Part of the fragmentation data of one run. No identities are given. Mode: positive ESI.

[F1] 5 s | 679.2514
mz	relative abundance
337.1032	48
338.1058	9
365.1353	100
366.1398	22
367.1443	4
391.0881	3

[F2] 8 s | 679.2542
mz	relative abundance
337.1036	50
338.1090	10
365.0807	4
365.1354	100
366.1392	25
367.1415	4
391.0872	3
485.0644	2

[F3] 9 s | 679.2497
mz	relative abundance
337.1047	48
338.1086	10
365.1351	100
366.1391	20
367.1398	4
485.0712	2

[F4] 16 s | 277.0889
mz	relative abundance
84.0796	1
85.0292	1
97.0293	1
109.0298	1
111.0391	1
115.0366	22
116.0383	1
125.0186	1
126.0935	1
133.0345	1
143.0172	1
148.0392	1
149.0238	1
151.0401	1
156.0351	1
161.0329	1
175.0437	3
184.0966	1
185.0408	2
187.0569	41
188.0598	2
205.0670	2
275.0741	1
277.0896	100

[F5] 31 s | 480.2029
mz	relative abundance
120.0807	91
121.0840	11
126.0549	3
131.0477	4
138.0566	6
144.0636	2
149.0595	14
166.0861	100
167.0549	4
167.0888	9
195.1102	3
241.1038	2
337.1030	3
407.0536	2

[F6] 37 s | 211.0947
mz	relative abundance
77.0407	6
95.0500	11
105.0340	100
106.0369	6
123.0231	16
131.0043	3
135.0255	5
146.0591	4
149.0126	5
149.0596	54
153.0340	3
163.0188	4

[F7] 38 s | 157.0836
mz	relative abundance
56.9675	7
84.0142	22
93.0213	100
99.0200	10
102.0262	6
112.0284	20
112.9917	5
119.0011	7
121.0331	7
131.0005	13
149.0125	17

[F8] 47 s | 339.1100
mz	relative abundance
105.0333	21
131.0011	16
139.0364	3
149.0120	25
150.0175	3
151.0073	15
157.0836	3
163.0728	7
167.0225	10
169.0185	14
170.0227	3
177.0074	3
178.9994	3
187.0271	4
188.9238	3
191.0220	7
197.0101	3
215.0265	4
223.0557	3
245.0657	3
247.0488	8
263.0064	4
337.1058	100
337.1927	3
339.1128	5

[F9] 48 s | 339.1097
mz	relative abundance
105.0333	19
131.0013	15
138.0552	3
149.0127	17
151.0088	14
157.0833	4
163.0735	10
167.0221	15
169.0181	14
173.0117	5
188.9208	2
191.0218	3
209.0323	3
215.0259	3
247.0481	7
263.0032	6
337.1048	100
339.1111	4

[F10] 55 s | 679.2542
mz	relative abundance
337.0623	3
337.1055	49
338.1109	10
365.0750	2
365.1367	100
366.1380	23
367.1412	4
391.0904	2

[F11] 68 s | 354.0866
mz	relative abundance
97.9922	13
116.0016	20
134.0137	13
136.0768	25
142.0168	9
142.9897	7
148.0305	5
152.0234	6
160.0282	14
165.0554	6
181.0811	5
189.0243	7
195.0619	4
207.0332	37
218.0507	25
225.0437	76
226.0457	7
234.0441	6
236.0588	53
237.0609	8
243.0534	6
252.0576	4
254.0253	5
254.0706	100
255.0716	9
272.0792	5
280.0489	5
298.0594	13
354.0867	4

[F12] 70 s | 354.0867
mz	relative abundance
97.9921	14
116.0037	13
134.0137	15
136.0750	19
142.0164	5
148.0273	5
149.0142	4
152.0264	8
160.0273	4
165.0536	6
178.0379	10
181.0847	6
183.0971	4
189.0243	8
207.0332	38
208.0319	6
218.0493	30
225.0434	71
226.0433	9
229.0385	4
236.0592	55
243.0561	15
254.0693	100
255.0770	9
272.0803	5
280.0518	16
298.0628	10
354.0897	5

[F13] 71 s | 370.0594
mz	relative abundance
105.0351	9
121.0644	7
131.0006	5
131.9736	12
136.0748	14
149.0133	6
149.9843	7
164.9833	8
165.0531	6
175.9989	5
178.0862	6
181.0814	8
182.0817	6
204.0539	5
206.0269	39
208.0062	14
209.0771	7
211.0946	7
215.0208	6
234.0203	15
236.0616	7
250.0181	23
251.0242	13
252.0313	100
253.0307	9
254.0657	11
326.0594	5

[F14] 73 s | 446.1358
mz	relative abundance
134.0115	3
136.0756	46
149.0133	5
149.0578	4
165.0539	17
167.0240	5
178.0871	23
179.0897	5
182.0816	31
183.0879	4
189.0240	4
197.0110	3
206.0810	4
207.0336	7
218.0492	26
219.0519	5
224.0908	12
225.0408	23
225.1020	7
233.0787	13
236.0598	50
237.0613	5
247.0490	3
254.0703	100
255.0730	14
262.0384	5
272.0807	4
280.0479	15
298.0593	33
303.0858	6
310.0903	9
316.0670	17
337.1096	5
354.0854	87
355.0904	13
356.0888	4

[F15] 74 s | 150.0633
mz	relative abundance
77.0406	15
95.0505	30
105.0349	100
106.0401	5

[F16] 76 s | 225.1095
mz	relative abundance
77.0387	7
91.0545	24
92.0578	4
95.0503	11
103.0556	2
105.0342	32
106.0378	3
107.0504	4
116.9874	3
118.0636	3
119.0495	30
120.0515	3
123.0208	3
123.0439	22
124.0465	4
125.0201	3
131.0028	5
134.0946	3
136.0761	100
137.0169	4
137.0793	13
147.0439	7
149.0117	11
149.0563	3
151.0531	2
160.9913	3
165.0561	14
167.0231	5
179.0016	10
197.0124	18
212.0549	3
215.0220	27
225.1089	5

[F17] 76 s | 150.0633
mz	relative abundance
77.0396	17
95.0497	22
96.0524	2
105.0349	100
106.0392	8

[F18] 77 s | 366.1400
mz	relative abundance
105.0346	47
128.0540	26
149.0092	31
160.0424	20
167.0227	28
189.0775	26
203.0647	19
217.0395	19
245.0346	20
366.1407	100

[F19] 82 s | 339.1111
mz	relative abundance
105.0335	26
131.0016	17
149.0126	27
149.0605	3
151.0075	17
155.0036	4
163.0769	9
164.9850	3
167.0217	14
169.0192	16
170.0215	2
173.0120	5
181.0819	4
187.0294	5
191.0229	7
192.0238	3
197.0127	2
217.0740	4
245.0714	2
247.0451	3
263.0032	5
337.1058	100
337.1989	3
339.1140	4

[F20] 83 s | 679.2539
mz	relative abundance
337.1047	59
338.1104	12
365.1375	100
366.1393	24
367.1446	3

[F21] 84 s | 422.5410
mz	relative abundance
105.0365	8
123.0449	34
131.0023	27
139.0395	100
140.0413	7
147.0427	15
149.0137	23
151.0429	16
152.9961	8
162.9810	10
165.0550	16
167.0235	12
180.9920	16
198.9995	5
207.0674	22
225.1064	12
233.0715	5
291.0869	25
303.0869	7
415.9737	5

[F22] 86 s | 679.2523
mz	relative abundance
337.1060	45
338.1101	7
365.1376	100
366.1410	16
367.1450	4

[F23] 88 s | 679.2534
mz	relative abundance
337.1051	48
338.1086	9
365.1371	100
366.1403	18
367.1417	2

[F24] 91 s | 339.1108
mz	relative abundance
105.0326	17
131.0027	9
149.0120	16
151.0091	5
163.0775	10
167.0222	7
169.0181	13
191.0215	6
209.0226	3
247.0485	4
263.0040	6
337.1064	100

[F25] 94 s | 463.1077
mz	relative abundance
131.0036	16
149.0117	37
167.0261	19
167.0716	6
223.0970	5
225.1117	9
228.9703	34
246.9496	6
246.9796	100
247.9831	10
248.9764	5
257.0699	8
261.1113	25
264.9916	20
377.1671	10
380.0641	6
403.1827	7
457.1221	13
458.1212	7

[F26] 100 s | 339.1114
mz	relative abundance
105.0344	17
131.0025	17
149.0119	18
151.0070	10
155.0041	3
163.0756	14
167.0236	9
169.0164	11
187.0288	3
191.0232	4
215.0261	3
215.0625	3
247.0507	3
263.0027	4
337.1061	100
339.1107	6

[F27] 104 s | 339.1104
mz	relative abundance
105.0353	14
131.0024	16
139.0394	6
149.0126	26
151.0081	16
163.0763	15
167.0232	12
169.0199	15
173.0101	5
187.0279	3
191.0258	7
197.0131	3
209.0329	3
247.0486	7
263.0044	3
337.1077	100
339.1056	4

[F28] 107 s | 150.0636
mz	relative abundance
77.0397	22
78.0415	3
95.0492	35
105.0354	100
106.0387	13
109.0547	3
122.0592	3

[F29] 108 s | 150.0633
mz	relative abundance
77.0393	25
78.0425	3
95.0504	32
105.0356	100
106.0386	13

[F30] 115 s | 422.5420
mz	relative abundance
131.0011	50
139.0378	19
149.0122	100
152.9988	16
162.9813	20
167.0247	42
180.9898	25
259.0499	36
277.0617	14

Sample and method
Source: Homo sapiens
Acquired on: maXis
Study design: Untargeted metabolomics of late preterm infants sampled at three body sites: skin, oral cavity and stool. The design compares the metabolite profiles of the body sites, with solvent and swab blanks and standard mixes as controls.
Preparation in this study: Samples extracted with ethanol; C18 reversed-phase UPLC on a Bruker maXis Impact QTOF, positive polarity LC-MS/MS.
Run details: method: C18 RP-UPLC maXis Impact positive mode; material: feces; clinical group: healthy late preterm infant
